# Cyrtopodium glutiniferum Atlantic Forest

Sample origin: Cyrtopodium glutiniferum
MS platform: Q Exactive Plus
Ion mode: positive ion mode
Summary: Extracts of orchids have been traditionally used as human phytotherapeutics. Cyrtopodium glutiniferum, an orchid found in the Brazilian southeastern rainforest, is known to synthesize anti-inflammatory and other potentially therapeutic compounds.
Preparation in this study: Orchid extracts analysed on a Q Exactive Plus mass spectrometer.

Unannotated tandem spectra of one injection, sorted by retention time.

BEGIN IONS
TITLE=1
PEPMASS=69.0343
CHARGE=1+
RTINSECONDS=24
53.0031 18
53.9984 1
54.0065 1
69.0343 100
END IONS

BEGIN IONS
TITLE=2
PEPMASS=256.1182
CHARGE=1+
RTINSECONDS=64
70.0659 16
87.0447 15
97.0291 16
107.0497 29
114.0555 68
144.1023 14
150.0765 23
152.0710 18
156.0658 28
256.1172 100
END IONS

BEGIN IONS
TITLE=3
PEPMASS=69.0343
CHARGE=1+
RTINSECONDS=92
53.0031 15
53.9983 1
54.0064 1
69.0343 100
END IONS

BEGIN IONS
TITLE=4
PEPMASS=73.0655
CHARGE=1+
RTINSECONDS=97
53.0031 5
53.0394 4
55.0551 80
56.0503 100
56.0584 14
57.0343 25
73.0655 60
END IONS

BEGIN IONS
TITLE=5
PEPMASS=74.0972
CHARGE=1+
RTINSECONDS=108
56.0504 38
57.0344 10
57.0537 3
58.0295 3
58.0660 4
74.0972 100
END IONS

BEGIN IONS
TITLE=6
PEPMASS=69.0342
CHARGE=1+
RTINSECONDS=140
53.0031 17
53.9982 1
69.0343 100
END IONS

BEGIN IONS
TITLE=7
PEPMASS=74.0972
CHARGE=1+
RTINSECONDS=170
56.0504 29
57.0343 8
57.0536 2
58.0296 4
58.0660 2
74.0972 100
END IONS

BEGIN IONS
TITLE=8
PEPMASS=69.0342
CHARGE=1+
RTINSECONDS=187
53.0031 16
53.9983 1
54.0064 1
69.0342 100
END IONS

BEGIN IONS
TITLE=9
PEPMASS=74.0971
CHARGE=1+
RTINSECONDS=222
56.0504 25
57.0344 6
57.0536 2
58.0296 4
58.0660 1
74.0972 100
END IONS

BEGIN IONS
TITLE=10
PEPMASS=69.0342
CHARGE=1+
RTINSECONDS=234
53.0031 18
53.9982 1
69.0343 100
END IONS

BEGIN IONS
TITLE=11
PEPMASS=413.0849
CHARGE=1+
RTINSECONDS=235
70.0659 4
85.0288 2
98.0968 3
107.0498 4
111.0447 2
115.8638 2
136.0621 3
305.8201 2
352.9432 2
413.0860 100
END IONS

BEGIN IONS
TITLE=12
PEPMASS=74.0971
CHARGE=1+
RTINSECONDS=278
56.0504 34
57.0343 9
57.0536 1
58.0296 5
58.0660 1
74.0972 100
END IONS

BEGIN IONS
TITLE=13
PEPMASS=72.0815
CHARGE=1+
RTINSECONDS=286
53.0395 3
55.0551 73
56.0504 5
56.0585 5
57.0582 27
72.0816 100
END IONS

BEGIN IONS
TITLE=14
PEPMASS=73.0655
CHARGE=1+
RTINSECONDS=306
53.0031 2
55.0187 1
55.0551 8
56.0503 25
57.0344 6
73.0655 100
END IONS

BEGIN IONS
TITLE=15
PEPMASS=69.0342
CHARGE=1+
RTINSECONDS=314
53.0031 44
53.9984 2
54.0065 3
67.0551 1
69.0343 100
END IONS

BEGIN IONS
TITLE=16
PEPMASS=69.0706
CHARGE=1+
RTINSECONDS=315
53.0031 100
53.9982 6
54.0065 6
67.0550 2
69.0706 14
END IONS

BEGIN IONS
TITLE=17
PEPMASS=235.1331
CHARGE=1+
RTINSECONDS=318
107.0496 54
163.0753 45
175.1121 44
176.0704 39
190.0862 43
194.0814 54
208.0975 48
217.1244 46
218.0812 60
235.1355 100
END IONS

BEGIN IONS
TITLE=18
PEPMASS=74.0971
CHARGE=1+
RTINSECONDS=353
56.0504 37
57.0344 9
57.0537 3
58.0297 5
74.0972 100
END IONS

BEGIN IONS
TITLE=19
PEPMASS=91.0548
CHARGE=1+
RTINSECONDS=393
65.0394 11
66.0428 1
91.0549 100
END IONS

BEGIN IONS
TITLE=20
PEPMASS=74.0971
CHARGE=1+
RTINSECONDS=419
56.0504 21
57.0343 4
57.0537 2
58.0296 3
74.0972 100
END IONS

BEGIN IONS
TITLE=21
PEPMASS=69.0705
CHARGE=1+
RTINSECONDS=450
53.0031 100
END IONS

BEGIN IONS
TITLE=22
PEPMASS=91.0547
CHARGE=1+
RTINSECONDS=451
65.0394 10
66.0428 1
91.0548 100
END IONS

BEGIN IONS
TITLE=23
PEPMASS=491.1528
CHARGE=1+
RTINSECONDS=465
70.0659 10
72.0814 2
85.0288 2
86.0967 4
107.0496 2
118.0862 4
205.0475 100
206.0506 8
266.0768 7
491.1504 75
END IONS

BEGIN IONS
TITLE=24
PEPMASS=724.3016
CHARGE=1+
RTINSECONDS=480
226.0692 7
298.0901 24
351.1534 34
352.1568 6
368.1433 9
397.1589 15
480.1963 37
481.1985 8
508.1910 12
724.3027 100
END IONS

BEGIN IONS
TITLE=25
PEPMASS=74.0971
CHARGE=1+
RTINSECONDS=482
56.0504 20
57.0344 4
57.0536 1
58.0297 3
58.0660 1
74.0972 100
END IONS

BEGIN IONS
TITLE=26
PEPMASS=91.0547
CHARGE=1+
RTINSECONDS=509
61.0294 1
65.0395 12
91.0549 100
END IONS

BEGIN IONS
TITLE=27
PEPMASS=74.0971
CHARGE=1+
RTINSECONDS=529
56.0504 15
57.0343 4
57.0536 1
58.0295 2
74.0972 100
END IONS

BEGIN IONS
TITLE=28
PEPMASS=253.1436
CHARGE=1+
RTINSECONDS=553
71.0499 65
81.0341 90
81.0705 96
85.0291 69
93.0705 77
109.0653 100
119.0860 63
181.0862 98
235.1324 93
253.1447 80
END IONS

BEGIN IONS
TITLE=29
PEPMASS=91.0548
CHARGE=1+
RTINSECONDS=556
65.0394 10
66.0428 1
91.0549 100
END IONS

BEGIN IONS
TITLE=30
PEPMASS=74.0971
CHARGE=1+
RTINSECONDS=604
56.0503 14
57.0344 3
58.0295 3
74.0972 100
END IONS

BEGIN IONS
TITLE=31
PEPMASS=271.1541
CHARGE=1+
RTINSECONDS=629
67.0550 30
81.0341 33
81.0706 37
93.0707 38
105.0704 31
125.0966 35
211.0755 34
235.1330 47
253.1433 45
271.1534 100
END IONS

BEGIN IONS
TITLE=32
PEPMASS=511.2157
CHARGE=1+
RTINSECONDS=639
84.0814 2
107.0496 14
108.0529 4
137.0600 100
179.0706 16
303.0703 2
511.2148 15
END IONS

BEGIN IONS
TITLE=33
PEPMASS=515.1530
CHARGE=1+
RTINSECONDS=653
58.0658 2
107.0494 3
127.0394 3
137.0601 2
191.1431 2
247.0576 2
309.0940 2
391.0994 2
471.2183 3
515.1498 100
END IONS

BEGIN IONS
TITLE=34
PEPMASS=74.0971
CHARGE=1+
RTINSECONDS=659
56.0504 14
57.0344 3
57.0536 1
58.0297 2
74.0972 100
END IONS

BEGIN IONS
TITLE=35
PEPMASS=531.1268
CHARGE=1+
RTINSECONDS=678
107.0497 15
108.0532 1
263.0322 9
264.0357 1
353.1393 1
369.2253 1
425.0848 3
426.0871 1
531.1272 100
END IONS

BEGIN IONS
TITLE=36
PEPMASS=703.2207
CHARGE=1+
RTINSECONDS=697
107.0495 4
137.0597 15
138.0632 4
285.0577 9
286.0633 1
303.0687 12
440.1429 2
523.2519 8
525.2692 1
703.2169 100
END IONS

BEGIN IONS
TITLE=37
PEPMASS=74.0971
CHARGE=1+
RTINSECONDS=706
56.0504 13
57.0344 3
58.0296 2
74.0972 100
END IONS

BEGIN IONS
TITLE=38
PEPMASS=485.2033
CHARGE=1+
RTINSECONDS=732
172.0869 3
216.0770 2
243.0880 100
244.0945 36
245.0998 4
257.1037 5
377.1454 3
378.1539 76
379.1598 34
380.1647 5
END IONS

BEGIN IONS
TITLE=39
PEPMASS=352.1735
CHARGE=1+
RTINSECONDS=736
81.0707 6
95.0864 7
105.0707 7
107.0498 12
107.0862 7
135.9339 5
167.0705 12
191.0706 8
232.7669 6
352.1732 100
END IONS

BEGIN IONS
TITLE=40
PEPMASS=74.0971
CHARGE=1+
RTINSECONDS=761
56.0503 14
57.0343 3
57.0537 1
58.0296 3
74.0972 100
END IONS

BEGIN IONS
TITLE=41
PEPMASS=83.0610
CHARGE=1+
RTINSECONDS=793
55.0550 10
56.0503 13
83.0611 100
END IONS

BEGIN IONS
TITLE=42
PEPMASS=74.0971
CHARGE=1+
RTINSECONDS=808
56.0504 12
57.0344 3
58.0295 2
74.0971 100
END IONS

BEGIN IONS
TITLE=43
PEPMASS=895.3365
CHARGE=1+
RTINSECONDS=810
137.0598 9
205.0474 91
206.0516 5
295.0590 4
297.3309 5
397.9450 5
455.1691 17
486.1661 5
895.3386 100
END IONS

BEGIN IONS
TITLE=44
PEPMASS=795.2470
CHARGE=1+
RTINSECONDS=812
73.0288 9
137.0597 34
145.0289 10
159.0421 6
177.0551 42
247.0582 28
251.0924 7
435.1248 19
541.3346 5
795.2456 100
END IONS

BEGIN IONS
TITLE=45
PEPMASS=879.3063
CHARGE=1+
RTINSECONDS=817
101.0238 3
107.0496 100
108.0529 20
205.0475 5
263.0768 3
369.1189 3
370.1231 2
469.1473 3
471.1627 3
879.3056 16
END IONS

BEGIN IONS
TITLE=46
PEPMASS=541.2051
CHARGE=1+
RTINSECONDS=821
303.0690 8
379.2449 1
497.2135 3
541.2026 100
END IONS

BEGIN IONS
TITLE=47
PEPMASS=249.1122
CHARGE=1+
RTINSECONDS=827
79.0549 7
93.0705 6
107.0860 8
121.1017 6
129.0703 6
131.0860 7
159.0808 11
187.0760 8
204.0789 5
249.1111 100
END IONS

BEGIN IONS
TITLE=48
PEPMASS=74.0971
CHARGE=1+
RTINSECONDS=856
56.0504 13
57.0344 3
58.0297 2
74.0972 100
END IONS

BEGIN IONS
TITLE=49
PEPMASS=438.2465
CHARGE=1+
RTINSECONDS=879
128.0323 3
235.1700 5
333.2042 19
334.2070 3
351.2143 7
376.2462 9
377.2464 2
420.2347 12
421.2391 3
438.2431 100
END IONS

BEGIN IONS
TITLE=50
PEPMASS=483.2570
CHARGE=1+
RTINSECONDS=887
85.0289 5
105.0172 4
140.0680 5
166.1108 5
241.0846 4
243.0490 9
245.0638 39
263.1623 20
317.2264 5
483.2625 100
END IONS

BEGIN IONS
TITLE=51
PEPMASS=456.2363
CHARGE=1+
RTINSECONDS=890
81.0704 4
89.0605 4
93.0702 5
95.0857 3
107.0494 5
257.0817 8
438.2299 6
439.2318 5
439.2861 5
456.2346 100
END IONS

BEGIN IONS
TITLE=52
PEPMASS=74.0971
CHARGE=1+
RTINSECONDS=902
56.0504 12
57.0344 3
57.0455 1
58.0296 2
74.0972 100
END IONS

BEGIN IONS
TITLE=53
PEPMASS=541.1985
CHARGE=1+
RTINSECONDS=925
171.0568 3
283.1092 5
301.1200 100
302.1228 14
541.1984 32
END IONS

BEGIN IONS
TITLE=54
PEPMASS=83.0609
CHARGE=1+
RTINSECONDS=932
55.0551 8
56.0504 12
83.0611 100
END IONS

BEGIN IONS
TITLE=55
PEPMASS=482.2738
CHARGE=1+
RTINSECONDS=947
81.0706 5
95.0864 5
99.0445 8
101.0605 5
107.0492 6
107.0860 5
245.0629 8
377.2257 6
422.2521 7
482.2709 100
END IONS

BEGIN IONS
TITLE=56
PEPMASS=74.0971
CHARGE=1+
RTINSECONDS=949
56.0504 11
57.0343 2
58.0296 2
74.0972 100
END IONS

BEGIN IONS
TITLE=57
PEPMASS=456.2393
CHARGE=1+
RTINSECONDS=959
81.0707 4
93.0705 4
105.0706 4
109.1022 4
123.0424 4
131.0702 4
189.0556 4
271.2211 3
426.2135 4
456.2359 100
END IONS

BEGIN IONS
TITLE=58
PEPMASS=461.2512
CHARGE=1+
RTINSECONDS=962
65.0598 1
81.0708 1
107.0498 1
110.1054 1
120.0660 1
121.0655 1
123.0428 1
168.8649 1
225.2760 1
461.2526 100
END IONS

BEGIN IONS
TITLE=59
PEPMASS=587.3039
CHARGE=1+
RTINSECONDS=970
181.0498 12
182.0540 2
277.0899 3
495.2607 2
587.3049 100
END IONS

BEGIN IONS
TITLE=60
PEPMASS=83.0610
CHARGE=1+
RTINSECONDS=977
55.0551 10
56.0504 12
83.0611 100
END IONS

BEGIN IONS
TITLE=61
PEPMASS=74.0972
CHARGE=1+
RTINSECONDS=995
56.0504 12
57.0344 3
57.0455 1
57.0537 1
58.0296 2
74.0972 100
END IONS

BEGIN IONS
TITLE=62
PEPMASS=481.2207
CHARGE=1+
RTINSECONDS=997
58.9152 1
95.0866 2
106.0268 2
111.0813 2
217.7620 2
225.2350 2
335.2245 3
353.2322 3
481.2232 100
END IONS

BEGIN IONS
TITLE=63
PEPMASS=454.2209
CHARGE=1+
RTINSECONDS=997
126.0551 2
170.8739 1
272.1182 2
335.2202 3
353.2307 3
392.2783 9
413.2674 16
424.1984 2
436.2686 6
454.2195 100
END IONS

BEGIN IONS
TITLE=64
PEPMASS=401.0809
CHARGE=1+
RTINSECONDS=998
60.0454 8
106.0505 12
240.0785 29
271.0430 82
272.0465 17
286.0525 10
313.0407 10
344.0601 25
345.0624 8
401.0813 100
END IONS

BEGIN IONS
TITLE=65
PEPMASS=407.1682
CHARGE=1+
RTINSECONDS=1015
67.0550 1
79.0550 1
81.0701 2
95.0860 2
109.1014 2
123.0803 2
315.3509 2
389.2543 2
407.1674 100
END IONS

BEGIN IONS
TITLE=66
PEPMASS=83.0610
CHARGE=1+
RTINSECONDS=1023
55.0550 7
56.0503 14
70.0021 1
83.0611 100
END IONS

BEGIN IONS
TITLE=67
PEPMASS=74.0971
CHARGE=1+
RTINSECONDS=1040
56.0503 10
57.0344 3
57.0455 1
57.0537 1
58.0296 2
74.0972 100
END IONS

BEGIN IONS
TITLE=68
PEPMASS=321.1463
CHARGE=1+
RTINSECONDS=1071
81.0343 1
81.0702 1
84.9755 1
91.0546 2
93.0706 2
95.0861 1
97.1015 1
199.0749 2
237.1211 1
321.1453 100
END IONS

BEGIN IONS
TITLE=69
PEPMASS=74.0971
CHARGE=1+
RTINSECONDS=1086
56.0504 11
57.0343 2
57.0537 1
58.0296 2
74.0972 100
END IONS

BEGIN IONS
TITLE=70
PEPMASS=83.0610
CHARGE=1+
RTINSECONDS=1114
55.0550 8
56.0504 15
62.9280 1
83.0611 100
END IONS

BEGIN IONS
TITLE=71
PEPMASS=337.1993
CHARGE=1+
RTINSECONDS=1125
55.9361 2
67.0548 3
80.9487 2
107.0494 3
109.1019 3
119.9559 3
133.1018 3
144.0807 5
160.1274 3
337.1983 100
END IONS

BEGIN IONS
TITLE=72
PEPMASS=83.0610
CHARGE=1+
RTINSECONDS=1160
55.0551 3
56.0504 14
83.0611 100
END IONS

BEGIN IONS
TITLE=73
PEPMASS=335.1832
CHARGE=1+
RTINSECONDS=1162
335.1829 100
335.2202 39
END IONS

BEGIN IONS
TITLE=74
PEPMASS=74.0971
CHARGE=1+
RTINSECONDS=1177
56.0504 10
57.0344 3
57.0455 1
58.0296 2
74.0972 100
END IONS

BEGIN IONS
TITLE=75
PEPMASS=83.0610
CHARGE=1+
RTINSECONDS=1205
55.0551 3
56.0504 16
61.0650 2
83.0611 100
END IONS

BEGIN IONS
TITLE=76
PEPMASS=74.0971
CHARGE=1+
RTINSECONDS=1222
56.0504 10
57.0343 2
57.0456 1
58.0296 2
74.0972 100
END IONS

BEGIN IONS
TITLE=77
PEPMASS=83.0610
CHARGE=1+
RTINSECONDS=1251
55.0550 3
56.0505 15
56.0528 2
83.0611 100
END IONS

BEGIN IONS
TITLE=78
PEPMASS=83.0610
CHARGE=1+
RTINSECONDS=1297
54.0772 3
55.0551 4
56.0502 13
83.0611 100
END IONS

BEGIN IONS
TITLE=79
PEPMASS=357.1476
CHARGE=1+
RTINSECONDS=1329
69.0707 4
73.0292 6
81.0705 4
90.0557 4
99.0814 3
107.0858 4
109.1014 3
130.0503 4
317.1373 7
357.1473 100
END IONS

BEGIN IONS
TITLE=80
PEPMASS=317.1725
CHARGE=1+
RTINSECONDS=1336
67.0549 6
81.0703 7
83.0863 5
88.0764 7
109.1014 7
113.0593 5
164.9212 5
226.2160 5
256.2626 7
317.1723 100
END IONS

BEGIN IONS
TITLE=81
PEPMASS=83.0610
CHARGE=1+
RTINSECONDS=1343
56.0502 22
62.0196 4
83.0611 100
END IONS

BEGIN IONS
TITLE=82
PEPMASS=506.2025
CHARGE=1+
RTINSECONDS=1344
57.0342 31
90.9771 7
98.0586 6
113.1051 6
120.1150 8
131.0343 73
265.1077 88
357.1395 7
371.1635 27
506.2007 100
END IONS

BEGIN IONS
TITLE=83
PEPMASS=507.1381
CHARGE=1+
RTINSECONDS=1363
90.9771 8
134.0090 2
371.1633 100
372.1664 20
439.1520 47
440.1541 9
END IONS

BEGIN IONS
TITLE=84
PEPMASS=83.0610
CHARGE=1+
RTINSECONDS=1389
51.1519 4
55.0551 7
56.0502 13
67.3991 5
77.3412 4
83.0611 100
END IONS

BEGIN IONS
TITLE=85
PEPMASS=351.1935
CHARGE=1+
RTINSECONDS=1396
57.0707 13
67.0549 12
83.0864 15
86.0606 10
89.0602 10
95.0863 19
121.1017 12
333.2798 11
335.2804 10
351.1885 100
END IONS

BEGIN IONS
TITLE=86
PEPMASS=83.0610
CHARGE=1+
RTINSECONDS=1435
50.7621 4
56.0503 13
56.1072 6
62.0235 6
62.7816 5
63.3280 5
83.0611 100
END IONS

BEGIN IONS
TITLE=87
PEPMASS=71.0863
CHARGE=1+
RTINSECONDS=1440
53.0030 51
55.0551 100
56.0504 11
57.0582 50
57.7023 7
64.3108 7
END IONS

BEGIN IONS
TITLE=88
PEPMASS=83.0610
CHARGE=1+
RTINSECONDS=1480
50.8077 4
51.8593 5
56.0502 11
56.9156 5
66.6036 5
67.4281 5
71.8146 5
83.0611 100
END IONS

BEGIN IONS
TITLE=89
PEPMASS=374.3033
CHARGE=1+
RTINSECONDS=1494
59.0585 2
59.9464 1
60.0864 2
83.0099 1
90.9771 4
107.0497 3
295.7568 2
333.1474 15
334.1504 7
374.3044 100
END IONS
